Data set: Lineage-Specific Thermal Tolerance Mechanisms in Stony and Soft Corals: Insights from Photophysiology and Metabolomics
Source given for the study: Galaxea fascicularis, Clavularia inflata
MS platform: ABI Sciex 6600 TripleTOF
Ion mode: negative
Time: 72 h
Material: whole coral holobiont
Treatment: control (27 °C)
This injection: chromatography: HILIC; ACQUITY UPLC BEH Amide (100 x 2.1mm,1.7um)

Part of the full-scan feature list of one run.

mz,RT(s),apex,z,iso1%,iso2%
78.959,39,9.1e6,-,-,-
317.089,39,9.0e6,-,-,-
100.817,39,8.6e6,-,-,-
435.252,39,8.2e6,-,-,-
509.087,39,6.7e6,-,-,-
258.187,39,6.7e6,-,-,-
578.347,39,6.6e6,-,-,-
865.514,39,6.5e6,-,-,-
294.063,39,6.0e6,-,-,-
111.045,39,4.7e6,-,-,-
274.093,39,3.9e6,-,-,-
161.072,39,3.6e6,-,-,-
196.025,39,2.9e6,-,-,-
392.250,40,1.1e7,-,-,-
490.331,40,1.1e7,-,-,-
793.514,40,1.0e7,1,29,-
225.186,40,1.0e7,-,-,-
253.254,40,1.0e7,-,-,-
229.196,40,1.0e7,-,-,-
547.352,40,9.9e6,-,-,-
171.066,40,8.8e6,-,-,-
589.326,40,8.3e6,-,-,-
153.019,40,7.6e6,-,-,-
619.373,40,7.3e6,-,-,-
510.173,40,6.7e6,-,-,-
139.059,40,5.8e6,-,-,-
174.067,40,5.6e6,-,-,-
153.031,40,5.6e6,-,-,-
449.303,40,5.6e6,-,-,-
480.381,40,5.3e6,-,-,-
435.203,40,4.9e6,-,-,-
349.202,40,4.7e6,-,-,-
325.104,40,3.6e6,-,-,-
185.046,40,3.4e6,-,-,-
413.162,40,3.3e6,-,-,-
264.088,40,2.8e6,-,-,-
413.291,40,1.2e7,-,-,-
505.203,40,1.1e7,1,39,-
165.031,40,8.5e6,-,-,-
441.322,40,7.7e6,-,-,-
373.275,40,7.0e6,-,-,-
363.254,40,6.5e6,-,-,-
696.509,40,6.1e6,-,-,-
315.197,40,6.0e6,-,-,-
366.273,40,4.6e6,-,-,-
249.186,40,4.0e6,-,-,-
453.371,40,3.9e6,-,-,-
124.999,40,3.6e6,-,-,-
334.211,40,2.8e6,-,-,-
289.181,40,2.7e6,-,-,-
268.083,41,5.2e6,-,-,-
141.019,41,4.8e6,-,-,-
82.030,41,4.1e6,-,-,-
588.412,41,3.6e6,-,-,-
222.041,41,2.4e6,-,-,-
313.014,42,1.3e7,-,-,-
269.024,42,9.0e6,-,-,-
148.040,42,8.4e6,-,-,-
79.030,42,7.0e6,-,-,-
87.020,42,6.1e6,-,-,-
393.130,42,5.8e6,-,-,-
135.020,42,5.7e6,-,-,-
237.088,42,3.8e6,-,-,-
252.051,42,2.8e6,-,-,-
191.083,42,2.0e6,-,-,-
428.245,42,1.7e6,-,-,-
750.553,42,8.0e6,1,56,-
99.020,42,6.7e6,-,-,-
215.056,42,6.5e6,-,-,-
215.002,42,6.0e6,-,-,-
253.029,42,6.0e6,-,-,-
440.131,42,5.9e6,-,-,-
321.110,42,3.5e6,-,-,-
86.008,42,3.2e6,-,-,-
227.031,42,3.2e6,-,-,-
82.041,42,2.7e6,-,-,-
303.099,42,2.0e6,-,-,-
119.025,42,1.9e6,-,-,-
157.026,42,1.8e6,-,-,-
281.078,42,1.7e6,-,-,-
212.093,43,3.3e6,-,-,-
206.086,43,2.4e6,-,-,-
188.398,43,2.2e6,-,-,-
89.024,43,2.0e6,-,-,-
134.036,43,1.6e6,-,-,-
236.024,44,5.3e6,-,-,-
329.249,44,5.0e6,-,-,-
201.040,44,4.8e6,-,-,-
736.537,44,4.6e6,1,43,-
467.142,44,3.7e6,-,-,-
230.997,44,2.2e6,-,-,-
153.039,44,1.8e6,-,-,-
311.295,44,1.6e6,-,-,-
218.046,44,1.6e6,-,-,-
103.015,44,1.3e7,-,-,-
149.987,44,8.2e6,-,-,-
137.012,44,7.0e6,-,-,-
528.310,44,5.7e6,-,-,-
122.976,44,5.4e6,-,-,-
238.084,44,4.5e6,-,-,-
111.009,44,4.5e6,-,-,-
183.049,44,3.9e6,-,-,-
245.012,44,3.1e6,-,-,-
121.017,44,2.8e6,-,-,-
163.015,44,2.7e6,-,-,-
157.051,44,2.4e6,-,-,-
151.015,44,1.5e6,-,-,-
444.239,44,1.5e6,-,-,-
379.983,45,5.9e6,-,-,-
259.243,45,5.5e6,-,-,-
133.992,45,5.2e6,-,-,-
293.249,45,4.8e6,-,-,-
307.264,45,4.0e6,-,-,-
308.125,45,3.9e6,-,-,-
297.280,45,3.7e6,-,-,-
183.031,45,3.5e6,-,-,-
236.068,45,3.0e6,-,-,-
478.122,45,2.3e6,-,-,-
200.057,45,2.2e6,-,-,-
283.040,45,1.7e6,-,-,-
241.072,45,1.7e6,-,-,-
136.999,45,1.5e6,-,-,-
241.083,46,6.8e6,-,-,-
285.073,46,4.3e6,-,-,-
223.061,46,3.2e6,-,-,-
245.057,46,2.3e6,-,-,-
198.006,46,2.1e6,-,-,-
161.011,46,1.7e6,-,-,-
88.004,46,1.5e6,-,-,-
274.093,46,4.3e6,-,-,-
75.009,46,2.1e6,-,-,-
114.010,46,1.8e6,-,-,-
669.434,46,1.3e6,-,-,-
100.004,46,1.1e6,-,-,-
269.249,47,9.2e6,-,-,-
106.041,47,8.0e6,-,-,-
267.233,47,5.6e6,-,-,-
100.999,47,5.5e6,-,-,-
439.343,47,5.0e6,-,-,-
494.117,47,3.1e6,-,-,-
370.114,47,2.7e6,-,-,-
112.999,47,2.3e6,-,-,-
129.019,47,2.1e6,-,-,-
598.190,47,2.0e6,-,-,-
364.115,47,1.9e6,-,-,-
311.223,47,1.5e6,-,-,-
94.005,47,1.5e6,-,-,-
224.033,47,1.4e6,-,-,-
101.024,47,1.4e6,-,-,-
386.109,47,1.2e7,1,22,-
91.030,47,1.0e7,-,-,-
125.024,47,8.8e6,-,-,-
203.083,47,8.3e6,-,-,-
80.917,47,7.1e6,-,-,-
168.030,47,5.4e6,-,-,-
589.215,47,4.7e6,-,-,-
161.046,47,4.2e6,-,-,-
171.030,47,4.1e6,-,-,-
606.206,47,3.6e6,-,-,-
309.207,47,3.3e6,-,-,-
469.122,47,3.3e6,-,-,-
181.062,47,3.1e6,-,-,-
361.202,47,3.0e6,-,-,-
230.013,47,2.9e6,-,-,-
260.052,47,2.5e6,-,-,-
442.110,47,2.1e6,-,-,-
290.212,47,1.8e6,-,-,-
195.050,47,1.6e6,-,-,-
139.938,47,1.5e6,-,-,-
150.922,48,9.6e6,-,-,-
148.924,48,9.0e6,-,-,-
371.259,48,8.1e6,-,-,-
1069.556,48,7.1e6,1,66,35
83.014,48,5.5e6,-,-,-
276.047,48,5.3e6,-,-,-
805.550,48,3.9e6,-,-,-
274.003,48,3.6e6,-,-,-
117.929,48,3.2e6,-,-,-
307.192,48,3.2e6,-,-,-
551.164,48,2.5e6,-,-,-
453.126,48,2.3e6,-,-,-
249.028,48,2.3e6,-,-,-
233.041,48,2.0e6,-,-,-
95.025,48,1.9e6,-,-,-
337.238,48,1.9e6,-,-,-
129.970,48,1.7e6,-,-,-
548.300,48,1.6e6,-,-,-
305.176,48,1.6e6,-,-,-
444.275,48,1.6e6,-,-,-
99.045,48,1.5e6,-,-,-
120.057,48,1.5e6,-,-,-
265.119,48,1.5e6,-,-,-
104.025,48,1.5e6,-,-,-
338.992,48,1.4e6,-,-,-
148.004,48,1.3e6,-,-,-
86.001,48,1.1e6,-,-,-
122.000,49,6.2e6,-,-,-
115.040,49,5.1e6,-,-,-
326.063,49,3.6e6,-,-,-
179.071,49,2.6e6,-,-,-
213.052,49,2.4e6,-,-,-
137.995,49,2.0e6,-,-,-
998.560,49,1.8e6,-,-,-
142.051,49,1.2e7,-,-,-
112.004,49,1.2e7,-,-,-
445.309,49,8.6e6,1,29,-
645.353,49,7.7e6,1,35,-
89.014,49,5.2e6,-,-,-
296.078,49,4.9e6,-,-,-
265.083,49,4.3e6,-,-,-
838.510,49,4.3e6,1,43,-
836.496,49,3.8e6,-,-,-
310.068,49,3.6e6,-,-,-
258.187,49,2.1e6,-,-,-
831.476,49,1.7e6,-,-,-
120.020,49,1.6e6,-,-,-
415.180,49,1.4e6,-,-,-
205.000,50,1.0e7,-,-,-
207.045,50,9.2e6,-,-,-
810.480,50,6.2e6,1,48,-
345.243,50,5.9e6,-,-,-
295.301,50,4.9e6,-,-,-
812.494,50,4.7e6,-,-,-
821.545,50,4.1e6,1,58,-
629.357,50,3.6e6,-,-,-
615.342,50,2.9e6,-,-,-
123.028,50,2.3e6,-,-,-
387.254,50,2.0e6,-,-,-
243.992,50,1.8e6,-,-,-
252.088,50,1.4e6,-,-,-
219.041,50,1.2e6,-,-,-
429.277,51,9.9e6,1,34,-
113.024,51,9.5e6,-,-,-
829.513,51,7.1e6,1,42,-
261.062,51,6.2e6,-,-,-
281.285,51,4.3e6,-,-,-
415.262,51,2.7e6,-,-,-
427.262,51,2.7e6,-,-,-
283.003,51,2.7e6,-,-,-
811.586,51,2.1e6,-,-,-
172.843,51,2.1e6,-,-,-
260.077,51,2.1e6,-,-,-
152.996,51,1.9e6,-,-,-
361.239,51,1.7e6,-,-,-
157.041,51,1.3e6,-,-,-
503.187,51,1.3e7,1,35,-
401.246,51,1.2e7,1,34,-
139.051,51,6.2e6,-,-,-
353.233,51,5.6e6,-,-,-
631.337,51,4.5e6,-,-,-
100.817,51,4.4e6,-,-,-
592.325,51,3.8e6,1,50,-
603.306,51,3.2e6,-,-,-
450.152,51,2.5e6,-,-,-
175.051,51,2.5e6,-,-,-
339.119,52,1.3e7,1,20,-
807.529,52,7.4e6,1,44,-
175.149,52,6.1e6,-,-,-
79.957,52,6.0e6,-,-,-
391.286,52,6.0e6,-,-,-
392.248,52,3.2e6,-,-,-
253.254,52,2.8e6,-,-,-
574.316,52,2.1e6,-,-,-
100.814,52,1.4e6,-,-,-
375.231,53,1.1e7,1,22,-
184.025,53,7.8e6,-,-,-
347.259,53,6.2e6,1,29,-
338.055,53,2.2e6,-,-,-
841.513,53,1.8e6,-,-,-
409.296,53,1.7e6,-,-,-
492.309,53,1.6e6,-,-,-
709.432,53,3.4e6,-,-,-
174.067,53,1.8e6,-,-,-
485.186,54,5.0e6,-,-,-
483.188,54,4.1e6,-,-,-
505.170,54,2.7e6,-,-,-
325.202,54,2.7e6,-,-,-
473.050,54,2.0e6,-,-,-
533.233,54,1.4e6,-,-,-
365.018,55,3.5e6,-,-,-
176.850,55,3.4e6,-,-,-
507.168,55,3.0e6,-,-,-
284.078,55,1.1e6,-,-,-
172.918,55,9.5e5,-,-,-
413.291,55,1.1e7,1,31,-
158.845,55,8.6e6,-,-,-
162.841,55,8.1e6,-,-,-
491.067,55,5.2e6,-,-,-
363.020,55,3.8e6,-,-,-
140.919,55,3.6e6,-,-,-
666.323,55,2.8e6,-,-,-
175.872,55,2.5e6,-,-,-
421.007,55,2.1e6,-,-,-
419.046,55,2.0e6,-,-,-
527.122,55,1.8e6,-,-,-
293.212,55,1.3e6,-,-,-
240.751,56,1.3e7,-,-,-
493.065,56,5.9e6,-,-,-
317.089,56,5.6e6,-,-,-
242.749,56,4.9e6,-,-,-
328.937,56,4.6e6,-,-,-
326.939,56,3.5e6,-,-,-
177.870,56,3.4e6,-,-,-
322.988,56,2.7e6,-,-,-
271.047,56,2.3e6,-,-,-
419.010,56,2.1e6,-,-,-
241.768,56,1.9e6,-,-,-
178.840,56,9.1e5,-,-,-
184.823,57,6.7e6,-,-,-
652.343,57,4.6e6,-,-,-
236.756,57,4.3e6,-,-,-
324.987,57,3.0e6,-,-,-
179.867,57,2.4e6,-,-,-
399.013,57,1.4e6,-,-,-
110.940,57,1.3e6,-,-,-
238.753,57,1.2e7,-,-,-
239.970,57,7.9e6,-,-,-
237.972,57,6.5e6,-,-,-
179.844,57,6.3e6,1,23,-
142.917,57,3.3e6,-,-,-
397.016,57,2.4e6,-,-,-
198.799,57,2.3e6,-,-,-
182.825,58,1.3e7,-,-,-
321.040,58,7.2e6,-,-,-
181.842,58,7.2e6,-,-,-
180.827,58,6.8e6,-,-,-
654.342,58,4.7e6,1,35,-
413.163,58,2.9e6,-,-,-
80.924,58,2.9e6,-,-,-
547.352,58,2.4e6,-,-,-
295.191,58,2.1e6,-,-,-
245.763,58,2.0e6,-,-,-
251.970,58,1.7e6,-,-,-
349.070,58,1.3e6,-,-,-
937.514,59,1.1e7,1,52,28
217.062,59,3.8e6,-,-,-
243.765,59,3.7e6,-,-,-
560.307,59,2.5e6,-,-,-
562.305,59,2.2e6,-,-,-
653.346,59,1.7e6,-,-,-
463.226,59,1.6e6,-,-,-
649.311,59,1.6e6,-,-,-
209.050,59,1.5e6,-,-,-
698.367,59,1.4e6,-,-,-
140.986,59,1.3e6,-,-,-
696.369,59,1.3e6,-,-,-
249.972,59,1.3e6,-,-,-
297.957,59,9.2e5,-,-,-
80.921,59,6.3e6,-,-,-
675.348,59,5.8e6,-,-,-
677.346,59,5.8e6,1,37,-
167.108,59,3.9e6,-,-,-
862.541,59,2.7e6,-,-,-
515.122,59,1.4e6,-,-,-
307.094,59,1.3e6,-,-,-
119.976,59,1.2e6,-,-,-
362.099,59,1.2e6,-,-,-
352.022,59,1.1e6,-,-,-
266.981,60,1.3e7,-,-,-
264.983,60,1.2e7,-,-,-
670.336,60,1.2e7,1,35,-
668.338,60,1.0e7,1,36,-
113.024,60,9.1e6,-,-,-
381.265,60,7.9e6,1,24,-
103.015,60,7.8e6,-,-,-
624.312,60,7.2e6,1,26,108
864.541,60,3.7e6,-,-,-
213.052,60,2.4e6,-,-,-
638.327,60,2.2e6,-,-,-
640.326,60,1.9e6,-,-,-
350.024,60,1.9e6,-,-,-
710.436,60,8.7e5,-,-,-
451.018,60,8.3e5,-,-,-
97.029,61,1.2e7,-,-,-
229.002,61,7.3e6,-,-,-
595.422,61,5.3e6,1,40,-
325.104,61,4.5e6,-,-,-
363.254,61,3.7e6,-,-,-
267.197,61,3.5e6,-,-,-
71.014,61,3.4e6,-,-,-
181.051,61,3.4e6,-,-,-
463.379,61,2.6e6,1,41,-
277.181,61,2.4e6,-,-,-
385.259,61,1.8e6,-,-,-
509.183,61,1.8e6,-,-,-
507.186,61,1.6e6,-,-,-
593.365,61,1.3e6,-,-,-
339.084,61,1.3e6,-,-,-
181.123,61,1.3e6,-,-,-
327.233,61,1.2e6,-,-,-
588.412,61,1.0e7,1,33,-
317.212,61,9.0e6,-,-,-
375.290,61,8.1e6,1,24,-
281.249,61,5.3e6,-,-,-
337.239,61,2.7e6,-,-,-
289.181,61,2.6e6,-,-,-
359.223,61,2.6e6,-,-,-
195.103,61,2.5e6,-,-,-
431.257,61,2.2e6,-,-,-
445.272,61,2.1e6,-,-,-
